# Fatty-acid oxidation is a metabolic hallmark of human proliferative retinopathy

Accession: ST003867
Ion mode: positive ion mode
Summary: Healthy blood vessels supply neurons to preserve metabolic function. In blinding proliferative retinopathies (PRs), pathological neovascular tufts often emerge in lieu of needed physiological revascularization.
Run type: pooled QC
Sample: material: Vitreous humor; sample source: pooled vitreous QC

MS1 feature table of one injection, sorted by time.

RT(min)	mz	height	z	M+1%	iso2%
5.27	201.984	4.9e5	1	5	9
5.27	214.084	2.2e5	-	-	-
5.28	283.175	1.2e6	1	11	-
5.28	257.113	1.2e6	1	11	-
5.28	190.050	1.4e5	-	-	-
5.29	451.165	9.7e5	1	19	3
5.29	300.202	7.3e5	1	12	-
5.29	100.076	5.4e5	-	-	-
5.29	128.071	2.3e5	-	-	-
5.29	188.054	1.6e5	-	-	-
5.29	145.097	1.3e5	-	-	-
5.29	120.011	1.0e5	-	-	-
5.29	473.146	9.1e4	-	-	-
5.29	496.222	9.0e4	-	-	-
5.30	149.023	7.0e5	-	-	-
5.30	166.072	5.5e5	-	-	-
5.30	77.039	1.1e5	-	-	-
5.32	217.107	6.8e5	-	-	-
5.33	216.085	1.4e6	-	-	-
5.33	237.054	1.1e5	-	-	-
5.34	221.064	1.7e5	-	-	-
5.34	151.099	1.5e5	-	-	-
5.34	114.091	1.0e6	-	-	-
5.34	184.986	3.8e5	-	-	-
5.34	97.514	1.5e5	-	-	-
5.34	178.090	1.3e5	-	-	-
5.35	172.956	1.2e6	1	3	28
5.35	181.072	3.7e5	1	9	10
5.35	100.112	3.7e5	-	-	-
5.35	183.988	3.1e5	-	-	-
5.35	199.083	2.5e5	-	-	-
5.35	111.020	2.1e5	-	-	-
5.35	89.507	2.0e5	-	-	-
5.35	186.981	1.4e5	-	-	-
5.35	140.962	1.4e5	-	-	-
5.35	109.022	1.4e5	-	-	-
5.35	224.012	1.4e5	-	-	-
5.35	143.959	1.2e5	-	-	-
5.35	328.915	1.2e5	-	-	-
5.35	99.014	1.2e5	-	-	-
5.36	181.053	7.3e5	-	-	-
5.36	505.390	9.4e4	-	-	-
5.37	227.168	6.3e5	-	-	-
5.37	245.074	1.6e5	-	-	-
5.38	180.990	4.3e5	-	-	-
5.38	184.986	4.2e5	-	-	-
5.39	550.629	8.7e5	1	38	8
5.39	100.112	7.9e5	1	13	-
5.40	143.082	9.6e4	-	-	-
5.41	228.173	1.0e6	1	13	-
5.41	203.035	8.3e5	-	-	-
5.41	163.042	3.4e5	-	-	-
5.41	265.131	3.0e5	-	-	-
5.41	522.597	2.8e5	1	47	-
5.41	272.233	2.4e5	-	-	-
5.41	475.326	2.3e5	1	25	-
5.41	227.565	1.9e5	-	-	-
5.41	453.344	1.8e5	1	37	-
5.41	226.788	1.3e5	-	-	-
5.41	182.056	1.2e5	-	-	-
5.41	300.265	9.7e4	-	-	-
5.41	776.558	8.8e4	-	-	-
5.41	138.995	1.1e6	-	-	-
5.41	113.964	9.3e5	-	-	-
5.41	159.969	6.2e5	-	-	-
5.41	154.990	5.2e5	-	-	-
5.41	131.930	4.0e5	-	-	-
5.41	287.889	3.1e5	-	-	-
5.41	272.982	3.0e5	-	-	-
5.41	97.969	3.0e5	-	-	-
5.41	139.988	2.8e5	-	-	-
5.41	139.963	2.7e5	-	-	-
5.41	110.522	2.2e5	-	-	-
5.41	89.507	2.2e5	-	-	-
5.41	181.988	2.1e5	-	-	-
5.41	111.020	2.0e5	-	-	-
5.41	283.011	1.9e5	-	-	-
5.41	183.986	1.5e5	-	-	-
5.41	173.081	9.8e4	-	-	-
5.41	317.071	9.5e4	-	-	-
5.43	181.053	1.4e6	-	-	-
5.43	312.130	2.3e5	1	9	-
5.43	334.112	1.7e5	-	-	-
5.43	752.559	1.3e5	-	-	-
5.43	180.088	1.3e5	-	-	-
5.43	494.566	9.6e4	1	27	-
5.44	364.122	2.5e5	-	-	-
5.44	214.085	2.2e5	-	-	-
5.45	155.054	5.0e5	-	-	-
5.45	189.094	8.7e4	-	-	-
5.46	184.986	5.6e5	-	-	-
5.46	174.953	5.1e5	-	-	-
5.46	89.507	3.9e5	-	-	-
5.46	111.020	3.9e5	-	-	-
5.46	109.022	2.1e5	-	-	-
5.46	140.996	2.0e5	-	-	-
5.46	97.514	1.9e5	-	-	-
5.46	142.962	1.6e5	-	-	-
5.46	99.512	1.5e5	-	-	-
5.46	112.018	1.1e5	-	-	-
5.47	226.082	5.2e5	1	11	-
5.47	112.051	1.9e5	-	-	-
5.47	278.032	1.2e5	-	-	-
5.47	491.374	1.0e5	-	-	-
5.47	205.090	9.5e4	-	-	-
5.48	248.064	2.9e5	1	13	-
5.48	86.060	1.4e5	-	-	-
5.48	114.091	8.9e5	-	-	-
5.48	222.097	4.7e5	1	9	-
5.48	174.039	3.1e5	-	-	-
5.48	126.055	1.5e5	-	-	-
5.48	260.053	1.3e5	-	-	-
5.49	364.122	1.4e6	-	-	-
5.49	204.087	1.1e6	-	-	-
5.49	130.050	8.7e5	-	-	-
5.49	203.053	7.2e5	-	-	-
5.49	186.076	7.0e5	1	9	-
5.49	138.055	3.5e5	-	-	-
5.49	144.066	3.4e5	-	-	-
5.49	168.066	1.4e5	-	-	-
5.49	267.155	1.3e5	-	-	-
5.50	173.081	1.1e5	-	-	-
5.51	183.113	7.0e5	1	8	-
5.51	159.030	3.5e5	-	-	-
5.51	216.069	2.1e5	-	-	-
5.51	351.069	1.6e5	-	-	-
5.52	153.078	9.8e4	-	-	-
5.55	110.060	2.3e5	-	-	-
5.55	214.085	2.2e5	-	-	-
5.55	372.140	1.9e5	-	-	-
5.55	527.403	1.4e5	2	59	-
5.55	295.103	1.3e5	-	-	-
5.55	158.096	1.1e5	-	-	-
5.55	152.067	1.0e5	-	-	-
5.55	224.012	2.1e5	-	-	-
5.55	330.140	1.7e5	-	-	-
5.55	99.014	1.3e5	-	-	-
5.55	97.514	1.2e5	-	-	-
5.56	203.093	3.1e5	-	-	-
5.56	376.267	1.3e5	1	34	-
5.56	423.049	1.3e5	-	-	-
5.56	393.240	1.1e5	-	-	-
5.57	366.059	5.5e5	1	17	-
5.57	372.067	3.1e5	-	-	-
5.59	118.065	1.4e6	-	-	-
5.59	256.206	9.3e4	-	-	-
5.60	136.062	1.4e5	-	-	-
5.60	203.035	9.8e4	-	-	-
5.61	97.969	3.9e5	-	-	-
5.61	139.963	3.0e5	-	-	-
5.61	388.135	2.2e5	-	-	-
5.61	110.522	2.2e5	-	-	-
5.61	111.020	2.0e5	-	-	-
5.61	382.022	1.6e5	1	22	-
5.61	140.962	1.6e5	-	-	-
5.61	142.959	1.0e5	-	-	-
5.61	152.067	1.0e5	-	-	-
5.61	138.995	1.4e6	-	-	-
5.61	113.964	1.3e6	-	-	-
5.61	154.990	9.4e5	-	-	-
5.61	159.969	7.0e5	-	-	-
5.61	131.930	7.0e5	-	-	-
5.61	174.953	6.8e5	-	-	-
5.61	180.990	5.7e5	-	-	-
5.61	287.889	4.0e5	-	-	-
5.61	139.988	3.5e5	-	-	-
5.61	181.988	2.6e5	-	-	-
5.61	213.983	2.6e5	-	-	-
5.61	186.981	2.4e5	-	-	-
5.61	89.507	2.3e5	-	-	-
5.61	318.887	2.0e5	-	-	-
5.61	140.996	1.8e5	-	-	-
5.61	133.927	1.8e5	-	-	-
5.61	181.053	1.5e5	-	-	-
5.61	174.957	1.3e5	-	-	-
5.61	170.961	1.1e5	-	-	-
5.61	308.858	1.0e5	-	-	-
5.61	215.980	1.0e5	-	-	-
5.61	277.860	9.4e4	-	-	-
5.61	142.991	9.3e4	-	-	-
5.61	328.892	9.0e4	-	-	-
5.61	149.940	8.8e4	-	-	-
5.62	162.076	2.9e5	-	-	-
5.62	326.378	2.3e5	1	23	-
5.62	513.388	1.2e5	-	-	-
5.63	263.110	2.0e5	-	-	-
5.63	388.394	1.0e5	-	-	-
5.63	152.074	1.0e5	-	-	-
5.64	77.039	1.1e5	-	-	-
5.65	344.228	1.4e6	1	15	-
5.65	327.202	7.0e5	1	14	-
5.66	367.238	5.1e5	1	26	-
5.66	203.053	2.3e5	-	-	-
5.66	130.050	2.2e5	-	-	-
5.67	114.066	1.4e5	-	-	-
5.68	298.347	3.5e5	1	22	-
5.68	360.363	2.3e5	1	22	-
5.68	173.081	9.2e4	-	-	-
5.68	258.222	1.0e5	-	-	-
5.69	99.080	3.1e5	-	-	-
